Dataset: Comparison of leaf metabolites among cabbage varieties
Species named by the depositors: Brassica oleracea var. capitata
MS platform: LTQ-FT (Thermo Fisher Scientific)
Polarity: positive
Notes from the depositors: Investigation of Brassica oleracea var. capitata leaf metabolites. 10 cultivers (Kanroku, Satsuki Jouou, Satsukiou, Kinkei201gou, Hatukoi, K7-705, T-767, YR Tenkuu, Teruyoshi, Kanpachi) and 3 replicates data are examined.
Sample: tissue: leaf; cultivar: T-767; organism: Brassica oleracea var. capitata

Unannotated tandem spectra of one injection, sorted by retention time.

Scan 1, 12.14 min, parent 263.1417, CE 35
86.167/850
132.132/10000

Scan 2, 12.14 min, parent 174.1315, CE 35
87.990/209
115.071/236
130.156/3110
139.067/361
146.072/2363
154.144/469
156.152/8389
157.165/10000
162.031/862
164.809/423

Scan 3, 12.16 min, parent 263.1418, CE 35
86.138/847
132.120/10000

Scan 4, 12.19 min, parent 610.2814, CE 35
195.145/1450
365.223/1182
368.184/1186
397.259/9995
398.274/2086
436.218/1449
448.249/10000
449.181/2344
577.246/2395
578.320/872

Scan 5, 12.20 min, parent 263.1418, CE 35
86.231/791
132.094/10000

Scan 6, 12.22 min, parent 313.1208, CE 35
165.111/287
182.064/10000

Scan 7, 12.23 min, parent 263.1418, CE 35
86.243/756
132.140/10000

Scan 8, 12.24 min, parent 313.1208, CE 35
165.162/291
182.092/10000

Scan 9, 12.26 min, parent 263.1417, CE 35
86.162/780
132.120/10000

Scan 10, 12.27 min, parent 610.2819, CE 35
195.163/1440
365.206/1240
368.220/1013
397.289/9663
398.345/3064
436.116/1611
448.206/10000
449.191/2961
577.305/2419
578.239/911

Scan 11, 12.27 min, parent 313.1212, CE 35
165.113/244
182.067/10000
213.023/119
247.092/202
249.031/146
271.106/154
285.052/434
295.057/158

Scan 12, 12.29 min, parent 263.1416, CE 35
86.182/690
132.127/10000

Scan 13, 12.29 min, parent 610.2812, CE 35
195.135/1399
365.218/1042
368.185/995
397.292/8955
398.285/2673
436.086/1254
448.148/10000
449.209/2949
577.275/2164
578.343/1044

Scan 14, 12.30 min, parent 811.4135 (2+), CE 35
666.526/1062
679.884/2031
680.500/3564
723.003/1737
736.673/10000
737.494/2991
788.250/1820
793.625/1482
1164.526/1440
1165.577/1803

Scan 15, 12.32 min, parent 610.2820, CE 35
195.127/1523
365.253/1156
368.177/1208
397.253/9746
398.337/3210
436.177/1290
448.209/10000
449.215/2783
577.298/2375
578.354/989

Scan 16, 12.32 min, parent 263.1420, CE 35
132.118/10000
217.011/259
245.004/234

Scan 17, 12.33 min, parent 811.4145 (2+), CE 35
666.500/1063
680.163/5200
681.022/767
722.880/1024
736.627/10000
737.489/2578
788.214/1693
789.117/626
1164.500/1169
1165.578/1381

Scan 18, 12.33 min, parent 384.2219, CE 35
132.111/10000
253.120/226
269.290/102
314.884/100
316.058/333
339.175/100
366.318/316
367.100/199
375.183/104

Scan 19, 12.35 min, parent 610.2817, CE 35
195.133/1499
365.146/1144
368.163/1020
397.256/9546
398.283/3926
436.197/1555
448.196/10000
449.191/4004
577.249/2041
578.346/1393

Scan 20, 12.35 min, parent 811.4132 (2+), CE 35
666.131/1536
680.121/4944
680.956/1102
722.656/1403
736.638/10000
737.455/2332
787.853/1050
788.497/1472
1164.458/1545
1165.497/1340

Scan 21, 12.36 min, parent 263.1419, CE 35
183.113/1888
189.118/450
217.242/10000
219.126/651
221.954/1505
227.229/1201
235.044/1895
244.990/7178
245.980/1224
254.276/390

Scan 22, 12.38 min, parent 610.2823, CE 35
195.123/1473
365.286/1194
368.162/1030
397.258/9551
398.311/2418
436.181/1322
448.215/10000
449.194/2423
577.316/2280
578.299/983

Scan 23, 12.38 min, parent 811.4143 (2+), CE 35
665.856/788
666.536/791
680.115/5210
680.949/754
722.896/710
736.619/10000
737.454/2133
788.159/1752
1164.512/1437
1165.522/1049

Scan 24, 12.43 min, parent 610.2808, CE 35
195.138/1505
365.271/1167
368.232/1047
397.268/10000
398.282/2549
436.203/1449
448.290/9048
449.261/2477
577.296/2377
578.295/942

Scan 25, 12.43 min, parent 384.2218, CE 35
132.136/10000
252.970/378

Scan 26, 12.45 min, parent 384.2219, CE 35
132.136/10000
253.093/292

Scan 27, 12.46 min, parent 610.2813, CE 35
195.154/1548
365.292/1080
368.141/1135
397.271/8901
398.270/2450
436.193/1196
448.236/10000
449.286/2480
577.307/2056
578.265/1019

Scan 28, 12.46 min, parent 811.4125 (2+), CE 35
666.131/1110
680.086/4092
680.958/756
723.070/850
736.613/10000
737.541/1586
788.086/1625
793.203/671
1164.567/1476
1165.615/1031

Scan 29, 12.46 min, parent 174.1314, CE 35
114.150/823
128.059/726
133.158/675
142.149/417
144.031/286
144.913/585
146.162/464
150.953/173
154.140/10000
161.811/2041

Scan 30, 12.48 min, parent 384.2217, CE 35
132.132/10000
253.077/265

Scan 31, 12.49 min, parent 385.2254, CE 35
132.104/10000
133.085/5864
253.928/287
270.133/144
305.291/101
339.202/112

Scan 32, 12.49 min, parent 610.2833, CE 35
195.139/1677
365.219/1111
368.240/1146
397.287/9678
398.288/2749
436.221/1401
448.188/10000
449.219/2578
577.267/2324
578.276/861

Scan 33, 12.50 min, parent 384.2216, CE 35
132.139/10000
253.000/329

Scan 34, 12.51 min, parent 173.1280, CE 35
117.106/123
127.061/140
130.099/484
131.114/550
132.096/1827
153.165/145
155.184/1511
156.151/10000

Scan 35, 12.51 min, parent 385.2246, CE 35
132.143/10000
133.139/5591
254.093/356
270.300/349
294.886/174
323.374/122
366.953/188

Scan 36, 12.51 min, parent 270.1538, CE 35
252.997/10000

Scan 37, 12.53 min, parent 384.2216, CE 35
132.124/10000
252.927/286

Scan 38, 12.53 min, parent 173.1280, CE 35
117.129/146
127.046/157
130.078/467
132.111/2671
137.016/123
138.122/154
145.125/266
149.871/133
156.098/10000
164.134/134

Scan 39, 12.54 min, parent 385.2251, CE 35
132.133/10000
133.131/7573
191.042/102
235.848/111
253.115/273
254.038/383
270.056/482
367.167/562

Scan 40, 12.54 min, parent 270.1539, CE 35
229.046/211
253.096/10000

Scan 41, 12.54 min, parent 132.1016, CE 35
86.111/10000

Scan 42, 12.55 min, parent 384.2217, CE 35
145.146/464
162.973/1432
217.273/1059
253.124/10000
263.120/217
298.827/385
308.324/172
315.827/185
366.216/971
367.049/268

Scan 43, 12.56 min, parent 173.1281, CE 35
56.989/109
127.159/241
131.177/451
132.094/2678
138.138/108
141.099/117
149.829/115
156.190/10000

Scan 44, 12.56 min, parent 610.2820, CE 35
195.104/1412
365.232/1104
368.166/1067
397.245/9424
398.230/2722
436.207/1169
448.237/10000
449.262/2400
577.286/2177
578.257/988

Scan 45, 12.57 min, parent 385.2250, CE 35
132.113/10000
133.178/6226
231.169/195
253.749/594
255.955/160
269.150/116
270.155/456
349.134/187
367.064/269

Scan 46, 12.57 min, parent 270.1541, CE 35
229.205/153
242.071/184
252.936/10000

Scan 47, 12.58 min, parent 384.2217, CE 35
132.126/10000
252.934/411

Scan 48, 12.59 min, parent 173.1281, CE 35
117.138/214
127.140/235
132.117/3608
145.151/414
150.099/165
156.146/10000
164.211/164

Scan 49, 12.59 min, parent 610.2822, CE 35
195.178/1494
365.224/952
368.201/1160
397.294/10000
398.264/2803
436.208/1361
448.198/9639
449.184/3083
577.252/2184
578.291/964

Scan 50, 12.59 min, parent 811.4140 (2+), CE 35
666.207/1527
679.845/1720
680.521/4016
722.831/1537
736.695/10000
737.507/2396
788.220/1488
793.495/811
1164.505/1127
1165.547/1594

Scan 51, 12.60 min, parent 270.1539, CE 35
138.135/126
229.094/126
242.056/154
252.964/10000

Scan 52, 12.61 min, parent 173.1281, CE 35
115.016/111
117.046/313
127.095/142
132.065/3501
149.980/142
152.163/121
153.186/109
155.173/1801
156.120/10000
164.057/130

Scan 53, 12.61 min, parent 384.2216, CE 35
132.105/10000
252.966/275

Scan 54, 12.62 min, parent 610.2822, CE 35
195.081/1504
365.246/968
368.205/1119
397.238/9858
398.293/2771
436.131/1429
448.241/10000
449.297/2683
577.291/2400
578.338/902

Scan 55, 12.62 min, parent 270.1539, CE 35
138.078/140
229.123/135
241.946/102
252.914/10000

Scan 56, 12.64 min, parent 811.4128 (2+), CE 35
666.149/1299
680.160/4031
680.920/1658
723.172/1379
736.690/10000
737.511/2791
788.364/1958
1164.524/1105
1165.543/1914
1222.519/912

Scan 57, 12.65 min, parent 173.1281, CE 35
117.024/199
127.074/141
132.132/3118
145.162/304
150.022/118
155.188/2045
156.092/10000

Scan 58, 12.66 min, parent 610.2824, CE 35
195.130/1353
365.176/1224
368.225/1089
397.236/9849
398.263/3445
436.164/1534
448.240/10000
449.314/3884
577.321/2216
578.306/850

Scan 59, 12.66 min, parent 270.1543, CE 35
155.080/122
227.229/100
229.111/169
242.154/118
252.994/10000

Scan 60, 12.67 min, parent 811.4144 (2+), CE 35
666.157/1034
680.168/5283
680.960/1220
722.742/1130
736.718/10000
737.456/2864
788.395/2067
1066.571/819
1164.596/1361
1165.624/1582

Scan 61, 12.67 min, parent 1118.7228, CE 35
1091.681/10000

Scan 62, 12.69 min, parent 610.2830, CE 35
195.128/1428
365.269/1013
368.177/1121
397.217/9287
398.233/3008
436.193/1310
448.239/10000
449.297/2776
577.311/2122
578.282/1048

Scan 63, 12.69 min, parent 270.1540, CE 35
155.148/376
229.178/277
242.084/153
251.251/134
253.111/10000

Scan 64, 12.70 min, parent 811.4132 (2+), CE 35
666.227/1356
679.850/1942
680.626/4358
722.757/1266
736.744/10000
737.524/1986
788.274/1754
794.112/679
1164.540/1266
1165.583/1434

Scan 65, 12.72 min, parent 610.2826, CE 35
195.144/1632
365.201/1277
368.201/1126
397.275/9795
398.262/3081
436.206/1210
448.208/10000
449.188/3442
577.300/2302
578.316/1077

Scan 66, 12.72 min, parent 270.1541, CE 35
229.194/124
252.948/10000

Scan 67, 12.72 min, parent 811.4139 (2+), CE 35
666.127/1132
680.173/4692
681.037/1094
722.780/1129
736.656/10000
737.516/2472
788.279/1873
1065.503/565
1164.504/1263
1165.585/1346

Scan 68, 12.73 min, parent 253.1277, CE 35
91.020/1434
127.048/1199
145.016/4661
157.125/674
162.898/10000
168.994/1036
199.029/2383
208.113/599
216.903/2277
235.019/959

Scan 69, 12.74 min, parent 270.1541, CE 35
252.927/10000

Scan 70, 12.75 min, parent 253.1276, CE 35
73.085/444
91.017/1371
127.169/1183
145.101/4111
157.055/605
162.974/10000
169.111/529
199.063/2283
216.956/1929
234.946/918

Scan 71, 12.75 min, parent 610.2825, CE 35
195.091/1664
365.229/981
368.239/1152
397.280/8960
398.379/4231
436.129/1281
448.210/10000
449.257/4141
577.318/2168
578.303/1409

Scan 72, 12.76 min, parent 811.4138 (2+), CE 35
666.533/1177
680.094/6025
680.996/1531
722.643/1859
736.300/6641
737.017/10000
788.172/3276
793.614/1207
1164.516/1681
1165.580/1873

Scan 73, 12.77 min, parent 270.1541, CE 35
252.930/10000

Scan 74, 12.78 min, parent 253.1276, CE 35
91.115/933
127.047/1125
136.117/338
145.102/4238
157.150/668
162.977/10000
169.019/974
199.043/2666
217.056/1823
234.958/707

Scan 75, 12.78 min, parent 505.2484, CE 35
162.927/998
199.110/282
253.162/10000
306.151/349
307.017/340
324.868/583
342.308/217
414.372/1243
415.019/1716
487.494/270

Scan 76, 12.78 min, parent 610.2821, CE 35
195.140/1581
365.234/1198
368.232/1049
397.265/10000
398.248/2534
436.091/1337
448.207/9839
449.257/2308
577.311/2189
578.294/1068

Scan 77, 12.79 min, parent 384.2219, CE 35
132.080/10000
253.072/305
316.006/104
366.191/365

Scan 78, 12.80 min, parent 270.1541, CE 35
252.971/10000

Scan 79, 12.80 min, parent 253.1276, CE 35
91.067/1342
127.107/1254
136.046/756
145.058/3879
157.129/456
163.000/10000
169.049/789
198.984/3020
216.947/2319
234.947/953

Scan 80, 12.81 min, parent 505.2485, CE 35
145.004/240
162.989/407
217.247/290
253.061/10000
277.166/243
307.093/718
324.902/445
414.820/2080
438.136/211
487.396/272

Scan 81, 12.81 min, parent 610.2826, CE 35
195.081/1173
365.226/1083
368.321/924
397.251/10000
398.324/2754
436.159/1410
448.195/9565
449.255/2466
577.305/2169
578.332/849

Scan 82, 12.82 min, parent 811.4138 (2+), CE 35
666.261/1545
680.155/4985
680.998/1431
722.967/1840
728.125/1012
736.689/10000
737.492/2961
788.254/1633
793.722/1076
1165.526/1656

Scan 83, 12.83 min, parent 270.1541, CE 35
252.934/10000

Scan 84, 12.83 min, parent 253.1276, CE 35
91.039/1586
127.142/1262
145.099/3667
157.145/625
162.907/10000
169.105/851
199.096/2922
217.139/1420
235.001/961
236.105/439

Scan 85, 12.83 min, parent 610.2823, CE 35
195.094/1407
365.262/1141
368.132/1238
397.252/10000
398.259/2996
436.238/1167
448.231/9722
449.301/2891
577.309/2268
578.393/1133

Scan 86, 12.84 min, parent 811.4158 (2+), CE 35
666.243/1740
680.187/5645
681.033/1599
722.736/1339
736.702/10000
737.560/3530
788.322/1942
789.127/793
1164.441/1194
1165.630/1825

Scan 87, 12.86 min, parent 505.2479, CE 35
252.946/10000
343.088/4019
371.946/2048
437.882/3394
440.858/2186
462.110/2192
477.287/2515
486.829/3450
488.898/7300
496.525/4048

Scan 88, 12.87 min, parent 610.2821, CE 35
195.104/1605
365.245/1107
368.142/1188
397.232/10000
398.223/2559
436.118/1376
448.230/9863
449.242/2598
577.267/2321
578.367/995

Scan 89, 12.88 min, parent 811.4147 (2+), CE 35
666.128/1295
680.092/5186
680.961/1151
722.672/1387
736.618/10000
737.386/2106
788.141/1780
793.512/1072
1164.610/1542
1165.656/1521

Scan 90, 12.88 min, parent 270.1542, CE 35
116.153/376
155.092/735
158.166/278
199.848/227
203.926/458
206.043/347
229.168/1689
241.970/1252
247.052/560
252.924/10000

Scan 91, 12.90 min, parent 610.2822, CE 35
195.102/1605
365.230/1080
368.177/1042
397.272/10000
398.250/2932
436.123/1436
448.206/9536
449.321/2734
577.262/2135
578.284/1105

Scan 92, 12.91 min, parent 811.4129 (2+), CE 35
666.608/1343
680.225/6479
681.101/1296
722.776/1250
736.485/5444
737.105/10000
788.246/2043
794.022/866
1164.527/1451
1165.585/1630

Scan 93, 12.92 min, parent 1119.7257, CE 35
955.043/10000

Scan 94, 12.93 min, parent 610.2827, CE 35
195.083/1451
365.230/1340
368.152/1219
397.293/9634
398.286/3667
436.221/1388
448.219/10000
449.229/3667
577.286/2307
578.325/1236

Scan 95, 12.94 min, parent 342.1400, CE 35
180.136/10000
274.000/138

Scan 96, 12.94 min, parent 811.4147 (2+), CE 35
666.300/1186
680.196/4453
680.889/847
722.886/1207
736.694/10000
737.554/2316
788.248/1593
793.582/920
1164.630/1049
1165.607/1387

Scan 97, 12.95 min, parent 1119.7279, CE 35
438.819/10000
565.775/9941

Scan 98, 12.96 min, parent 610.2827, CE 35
195.103/1635
365.189/1357
368.269/1236
397.238/9858
398.295/4341
436.111/1644
448.222/10000
449.251/3662
577.289/1924
578.335/1698

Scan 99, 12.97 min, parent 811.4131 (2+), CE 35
666.184/1115
679.755/2218
680.512/3997
722.663/1542
736.628/10000
737.492/2559
788.146/1531
1065.512/767
1164.569/1384
1165.543/1094

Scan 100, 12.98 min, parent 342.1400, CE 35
180.102/10000
227.156/221
274.121/445
324.069/164
